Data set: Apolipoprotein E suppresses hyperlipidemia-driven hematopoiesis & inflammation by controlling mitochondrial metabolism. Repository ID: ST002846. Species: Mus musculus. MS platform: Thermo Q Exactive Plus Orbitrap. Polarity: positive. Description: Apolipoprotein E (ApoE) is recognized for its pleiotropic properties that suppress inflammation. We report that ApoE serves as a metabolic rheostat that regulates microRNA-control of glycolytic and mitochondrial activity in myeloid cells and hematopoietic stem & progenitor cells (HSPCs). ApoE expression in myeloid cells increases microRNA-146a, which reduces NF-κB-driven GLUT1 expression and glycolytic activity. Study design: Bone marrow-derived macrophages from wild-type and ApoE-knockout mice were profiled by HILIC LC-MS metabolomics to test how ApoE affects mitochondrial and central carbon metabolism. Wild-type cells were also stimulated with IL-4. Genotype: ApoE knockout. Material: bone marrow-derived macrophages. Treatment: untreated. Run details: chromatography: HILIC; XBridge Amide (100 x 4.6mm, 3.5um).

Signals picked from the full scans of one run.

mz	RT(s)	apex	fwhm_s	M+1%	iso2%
695.989	588	2.9e5	36	-	-
310.025	588	2.7e5	18	-	-
544.983	588	2.5e5	24	-	-
790.040	589	1.2e6	15	-	-
64.014	589	1.1e6	13	-	-
332.039	589	1.0e6	10	-	-
414.041	589	8.2e5	10	-	-
872.043	589	7.7e5	13	40	-
693.525	589	5.9e5	11	-	-
496.045	589	5.3e5	10	-	-
175.045	589	5.2e5	11	-	-
531.985	589	4.9e5	60	-	-
816.528	589	4.8e5	10	-	-
422.049	589	4.6e5	15	-	-
288.075	589	4.4e5	8	-	-
578.047	589	3.2e5	10	-	-
586.054	589	3.0e5	8	-	-
491.966	589	2.3e5	16	-	-
166.017	589	2.2e5	31	-	-
104.071	589	2.0e5	16	-	-
149.251	589	1.9e5	55	-	-
258.044	591	9.6e5	11	-	-
266.097	591	9.5e5	13	-	-
776.988	591	8.5e5	62	-	-
764.023	591	3.7e5	28	-	-
611.522	591	3.4e5	11	-	-
63.997	591	3.2e5	60	-	-
474.006	591	3.0e5	15	-	-
64.035	591	2.4e5	8	-	-
340.046	593	7.8e5	15	-	-
136.048	593	7.7e5	15	-	-
597.049	593	4.8e5	82	-	-
186.903	593	3.9e5	16	-	-
268.839	593	3.9e5	18	-	-
504.053	593	3.7e5	11	-	-
207.159	593	3.1e5	26	-	-
170.032	594	9.2e5	16	-	-
187.007	594	8.6e5	13	-	-
272.006	594	5.3e5	78	-	-
186.901	594	4.3e5	60	-	-
790.990	594	3.1e5	34	-	-
62.486	594	1.6e5	21	-	-
573.993	596	2.2e5	16	-	-
492.041	597	1.1e6	13	-	-
574.044	597	9.2e5	13	-	-
120.066	597	6.5e5	11	-	-
626.985	597	4.1e5	57	-	-
76.479	597	1.7e5	96	-	-
656.047	599	8.0e5	11	-	-
738.049	599	5.4e5	13	-	-
820.051	599	4.1e5	11	-	-
777.992	599	3.5e5	10	-	-
162.050	599	3.3e5	16	-	-
790.534	599	2.6e5	10	-	-
573.969	599	1.6e5	11	-	-
98.058	601	2.2e5	8	-	-
186.964	602	4.1e5	28	-	-
844.522	602	2.8e5	29	-	-
351.074	602	2.6e5	41	-	-
409.162	602	2.4e5	21	-	-
269.118	602	2.3e5	20	-	-
105.038	604	6.8e5	39	-	-
518.015	604	5.0e5	108	-	-
885.020	604	4.5e5	47	-	-
105.032	604	4.1e5	65	-	-
105.004	604	3.9e5	23	-	-
392.027	604	2.7e5	75	-	-
351.019	606	1.2e6	60	-	-
229.025	606	8.8e5	119	-	-
515.047	606	7.4e5	33	-	-
351.030	606	6.9e5	24	-	-
269.158	606	4.5e5	67	-	-
585.984	606	2.6e5	18	-	-
469.328	606	2.3e5	28	-	-
686.998	606	2.1e5	21	-	-
160.034	606	1.9e5	23	-	-
269.026	607	4.3e5	41	-	-
159.113	607	2.2e5	20	-	-
244.079	609	2.9e5	11	-	-
64.004	609	1.4e5	11	-	-
354.077	610	9.0e5	10	-	-
436.080	610	6.8e5	13	-	-
518.082	610	5.1e5	11	-	-
682.087	610	2.8e5	10	-	-
187.050	610	2.3e5	11	-	-
64.027	610	1.6e5	34	-	-
332.095	612	6.3e5	11	-	-
268.837	612	4.3e5	116	-	-
600.086	612	3.5e5	7	-	-
268.903	612	1.9e5	16	-	-
268.975	614	9.9e5	116	-	-
764.089	614	2.9e5	8	-	-
128.750	614	2.8e5	113	-	-
210.017	614	2.7e5	8	-	-
434.985	614	2.6e5	16	-	-
75.556	614	2.5e5	78	-	-
269.094	614	2.5e5	10	-	-
433.029	615	9.8e5	114	-	-
871.992	615	8.4e5	55	-	-
380.028	615	8.1e5	13	-	-
